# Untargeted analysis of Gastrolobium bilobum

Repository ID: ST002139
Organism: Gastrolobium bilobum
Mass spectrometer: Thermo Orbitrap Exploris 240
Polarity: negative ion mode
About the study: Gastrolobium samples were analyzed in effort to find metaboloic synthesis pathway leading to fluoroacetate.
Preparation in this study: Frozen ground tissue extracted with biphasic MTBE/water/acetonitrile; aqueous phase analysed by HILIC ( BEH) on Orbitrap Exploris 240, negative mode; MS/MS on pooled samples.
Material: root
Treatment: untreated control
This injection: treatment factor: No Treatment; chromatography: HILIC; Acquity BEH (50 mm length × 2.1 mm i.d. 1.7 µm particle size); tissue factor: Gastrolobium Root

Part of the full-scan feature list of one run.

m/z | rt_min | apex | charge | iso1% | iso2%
427.1094 | 2.23 | 1.2e5 | - | - | -
381.0982 | 2.23 | 6.2e4 | - | - | -
202.0357 | 2.23 | 5.0e4 | - | - | -
80.0016 | 2.23 | 4.8e4 | - | - | -
96.0203 | 2.23 | 4.7e4 | - | - | -
93.0079 | 2.23 | 5.5e5 | - | - | -
406.1205 | 2.23 | 2.3e5 | - | - | -
389.1303 | 2.23 | 2.2e5 | - | - | -
247.9600 | 2.23 | 5.6e4 | - | - | -
146.9660 | 2.23 | 4.5e5 | - | - | -
197.9632 | 2.23 | 1.9e5 | - | - | -
379.1015 | 2.23 | 1.9e5 | - | - | -
326.9034 | 2.23 | 1.3e5 | - | - | -
343.1247 | 2.23 | 1.1e5 | - | - | -
367.9065 | 2.23 | 9.8e4 | - | - | -
457.1175 | 2.23 | 9.5e4 | - | - | -
229.0095 | 2.23 | 9.1e4 | - | - | -
304.9924 | 2.23 | 7.2e4 | - | - | -
240.0807 | 2.23 | 6.1e4 | - | - | -
144.9918 | 2.23 | 5.7e4 | - | - | -
100.9048 | 2.23 | 4.7e4 | - | - | -
68.9959 | 2.23 | 1.4e5 | - | - | -
174.9560 | 2.23 | 1.1e5 | - | - | -
328.9038 | 2.23 | 5.9e4 | - | - | -
212.8818 | 2.23 | 5.8e4 | - | - | -
240.8708 | 2.23 | 5.4e4 | - | - | -
163.9857 | 2.23 | 5.4e4 | - | - | -
159.8868 | 2.24 | 7.1e4 | - | - | -
128.9596 | 2.24 | 6.4e4 | - | - | -
260.9163 | 2.24 | 5.9e4 | - | - | -
323.0279 | 2.24 | 5.2e4 | - | - | -
229.0057 | 2.24 | 4.7e4 | - | - | -
248.9219 | 2.24 | 2.1e5 | - | - | -
93.0079 | 2.25 | 4.7e5 | - | - | -
335.0597 | 2.25 | 2.6e5 | - | - | -
387.0311 | 2.25 | 1.8e5 | - | - | -
381.0652 | 2.25 | 1.4e5 | - | - | -
366.9971 | 2.25 | 8.3e4 | - | - | -
349.9155 | 2.25 | 5.0e4 | - | - | -
401.0937 | 2.25 | 4.0e5 | 1 | 16 | -
330.0678 | 2.25 | 3.7e5 | - | - | -
223.0612 | 2.25 | 3.2e5 | 1 | 13 | -
239.0562 | 2.25 | 3.1e5 | - | - | -
147.0299 | 2.25 | 2.8e5 | - | - | -
273.9422 | 2.25 | 2.5e5 | - | - | -
535.1517 | 2.25 | 2.3e5 | - | - | -
249.9423 | 2.25 | 1.8e5 | - | - | -
230.9127 | 2.25 | 1.5e5 | - | - | -
185.9473 | 2.25 | 1.5e5 | - | - | -
408.0002 | 2.25 | 1.1e5 | - | - | -
143.9520 | 2.25 | 1.0e5 | - | - | -
175.9418 | 2.25 | 9.9e4 | - | - | -
138.8601 | 2.25 | 9.5e4 | - | - | -
431.0617 | 2.25 | 8.3e4 | - | - | -
175.0611 | 2.25 | 7.1e4 | - | - | -
188.9415 | 2.25 | 2.5e5 | 1 | 18 | -
361.9945 | 2.25 | 1.9e5 | 1 | 31 | -
186.9341 | 2.25 | 1.2e5 | - | - | -
115.0037 | 2.25 | 1.1e5 | - | - | -
485.0079 | 2.25 | 1.1e5 | - | - | -
408.8808 | 2.25 | 1.0e5 | - | - | -
463.0264 | 2.25 | 1.0e5 | - | - | -
111.0088 | 2.25 | 6.1e4 | - | - | -
388.8758 | 2.25 | 5.8e4 | - | - | -
390.8704 | 2.25 | 4.8e5 | 1 | 28 | 12
227.9369 | 2.25 | 2.4e5 | - | - | -
203.9367 | 2.25 | 1.0e5 | - | - | -
496.9909 | 2.25 | 5.4e4 | - | - | -
360.8811 | 2.25 | 4.3e4 | - | - | -
157.9313 | 2.25 | 1.2e5 | - | - | -
227.0543 | 2.25 | 8.5e4 | - | - | -
189.9402 | 2.25 | 8.5e4 | - | - | -
193.0354 | 2.25 | 5.8e4 | - | - | -
346.9784 | 2.26 | 1.5e5 | - | - | -
284.9158 | 2.26 | 1.3e5 | - | - | -
305.8849 | 2.26 | 1.1e5 | - | - | -
173.0092 | 2.26 | 5.2e4 | - | - | -
164.9570 | 2.26 | 1.8e5 | - | - | -
267.9529 | 2.26 | 1.2e5 | - | - | -
218.9652 | 2.26 | 1.1e5 | - | - | -
264.8819 | 2.26 | 5.9e4 | - | - | -
236.8305 | 2.26 | 5.8e4 | - | - | -
220.9623 | 2.26 | 5.5e4 | - | - | -
316.8533 | 2.26 | 4.9e4 | - | - | -
216.9284 | 2.26 | 3.2e5 | - | - | -
362.8753 | 2.26 | 3.0e5 | 1 | 22 | -
276.0723 | 2.26 | 1.6e5 | - | - | -
336.8873 | 2.26 | 1.5e5 | - | - | -
182.9978 | 2.26 | 1.3e5 | - | - | -
227.0585 | 2.26 | 9.6e4 | - | - | -
68.9958 | 2.26 | 9.3e4 | - | - | -
141.9364 | 2.26 | 9.1e4 | - | - | -
198.8946 | 2.26 | 5.7e4 | - | - | -
210.9625 | 2.26 | 4.4e5 | - | - | -
136.8631 | 2.26 | 4.2e5 | - | - | -
317.0101 | 2.26 | 3.0e5 | - | - | -
159.9653 | 2.26 | 1.3e5 | - | - | -
182.9775 | 2.26 | 1.0e5 | - | - | -
434.8642 | 2.26 | 9.4e4 | - | - | -
198.9178 | 2.26 | 6.6e4 | - | - | -
348.8432 | 2.26 | 5.6e4 | - | - | -
168.9813 | 2.27 | 5.6e5 | - | - | -
314.9055 | 2.27 | 4.7e5 | - | - | -
260.9592 | 2.27 | 2.8e5 | - | - | -
283.9030 | 2.27 | 1.1e5 | - | - | -
337.0544 | 2.27 | 1.1e5 | - | - | -
532.8409 | 2.27 | 1.0e5 | - | - | -
238.8977 | 2.27 | 9.9e4 | - | - | -
166.9751 | 2.27 | 7.3e4 | - | - | -
510.8593 | 2.27 | 1.9e5 | - | - | -
155.8742 | 2.27 | 8.5e4 | - | - | -
236.7590 | 2.27 | 4.4e4 | - | - | -
78.9590 | 2.27 | 2.6e5 | - | - | -
512.8227 | 2.27 | 7.9e4 | - | - | -
488.8772 | 2.28 | 5.4e5 | - | - | -
392.9047 | 2.28 | 7.2e4 | - | - | -
196.8948 | 2.28 | 3.8e5 | - | - | -
98.9738 | 2.28 | 1.2e5 | - | - | -
132.0303 | 2.28 | 2.7e5 | - | - | -
586.8540 | 2.28 | 1.7e5 | - | - | -
158.9254 | 2.28 | 1.2e5 | - | - | -
178.9402 | 2.28 | 9.5e4 | - | - | -
684.8312 | 2.28 | 5.0e4 | - | - | -
230.0065 | 2.29 | 6.1e4 | - | - | -
93.0079 | 2.29 | 4.6e5 | - | - | -
68.0016 | 2.29 | 1.2e5 | - | - | -
224.8034 | 2.29 | 1.1e5 | - | - | -
608.8363 | 2.29 | 7.4e4 | - | - | -
204.0855 | 2.29 | 6.9e4 | - | - | -
706.8127 | 2.29 | 5.1e4 | - | - | -
232.7638 | 2.30 | 1.9e5 | - | - | -
234.7614 | 2.30 | 1.7e5 | - | - | -
230.7663 | 2.30 | 1.4e5 | - | - | -
236.7588 | 2.30 | 7.5e4 | - | - | -
326.9891 | 2.30 | 6.0e4 | - | - | -
328.9682 | 2.30 | 5.7e4 | - | - | -
93.0078 | 2.30 | 4.4e5 | - | - | -
335.8746 | 2.30 | 3.2e5 | 1 | 12 | -
586.8075 | 2.30 | 4.8e4 | - | - | -
239.8957 | 2.30 | 4.4e4 | - | - | -
668.8148 | 2.30 | 4.3e4 | - | - | -
289.8692 | 2.30 | 2.1e5 | - | - | -
387.8462 | 2.30 | 1.3e5 | - | - | -
178.8152 | 2.30 | 6.1e4 | - | - | -
439.8172 | 2.30 | 4.2e4 | - | - | -
444.8196 | 2.31 | 1.9e5 | - | - | -
293.0279 | 2.31 | 1.0e5 | - | - | -
542.7965 | 2.31 | 8.8e4 | - | - | -
226.8013 | 2.31 | 8.2e4 | - | - | -
544.7970 | 2.31 | 6.0e4 | - | - | -
304.9919 | 2.31 | 5.3e4 | - | - | -
80.0016 | 2.31 | 4.6e4 | - | - | -
260.9593 | 2.31 | 3.5e5 | - | - | -
460.9467 | 2.31 | 1.0e5 | - | - | -
337.0332 | 2.31 | 7.3e4 | - | - | -
235.9031 | 2.31 | 7.1e4 | - | - | -
254.9133 | 2.31 | 6.8e4 | - | - | -
603.7765 | 2.31 | 5.3e4 | - | - | -
335.0389 | 2.31 | 5.2e4 | - | - | -
630.8174 | 2.31 | 4.6e4 | - | - | -
196.9761 | 2.31 | 1.7e5 | - | - | -
238.8979 | 2.31 | 1.2e5 | - | - | -
288.9966 | 2.31 | 1.0e5 | - | - | -
446.8201 | 2.31 | 7.4e4 | - | - | -
564.7784 | 2.31 | 7.2e4 | - | - | -
317.0101 | 2.31 | 2.8e5 | - | - | -
207.0146 | 2.31 | 2.2e5 | - | - | -
192.0231 | 2.31 | 1.2e5 | - | - | -
200.9864 | 2.31 | 9.4e4 | - | - | -
283.9031 | 2.31 | 9.1e4 | - | - | -
198.9178 | 2.31 | 5.8e4 | - | - | -
635.7963 | 2.31 | 5.0e4 | - | - | -
227.9367 | 2.32 | 1.8e5 | - | - | -
263.0174 | 2.32 | 9.1e4 | - | - | -
434.8642 | 2.32 | 8.7e4 | - | - | -
68.9959 | 2.32 | 8.6e4 | - | - | -
245.0066 | 2.32 | 4.8e4 | - | - | -
96.0203 | 2.32 | 4.7e4 | - | - | -
93.0079 | 2.32 | 4.7e5 | - | - | -
159.9653 | 2.32 | 1.7e5 | - | - | -
336.8875 | 2.32 | 9.5e4 | - | - | -
305.8850 | 2.32 | 6.9e4 | - | - | -
237.0615 | 2.32 | 5.8e4 | - | - | -
135.0424 | 2.32 | 5.4e4 | - | - | -
210.9625 | 2.32 | 5.3e5 | - | - | -
165.0404 | 2.32 | 2.2e5 | - | - | -
82.9719 | 2.32 | 4.8e4 | - | - | -
233.9298 | 2.32 | 4.1e5 | - | - | -
135.0299 | 2.32 | 1.9e5 | - | - | -
273.9422 | 2.32 | 1.6e5 | - | - | -
346.8427 | 2.32 | 1.0e5 | - | - | -
115.0037 | 2.32 | 9.8e4 | - | - | -
143.9520 | 2.32 | 8.8e4 | - | - | -
348.8431 | 2.32 | 8.2e4 | - | - | -
466.8014 | 2.32 | 7.4e4 | - | - | -
277.0330 | 2.32 | 4.8e4 | - | - | -
566.7786 | 2.32 | 4.4e4 | - | - | -
390.8705 | 2.33 | 3.8e5 | 1 | 26 | -
239.0562 | 2.33 | 2.3e5 | - | - | -
408.8807 | 2.33 | 7.1e4 | - | - | -
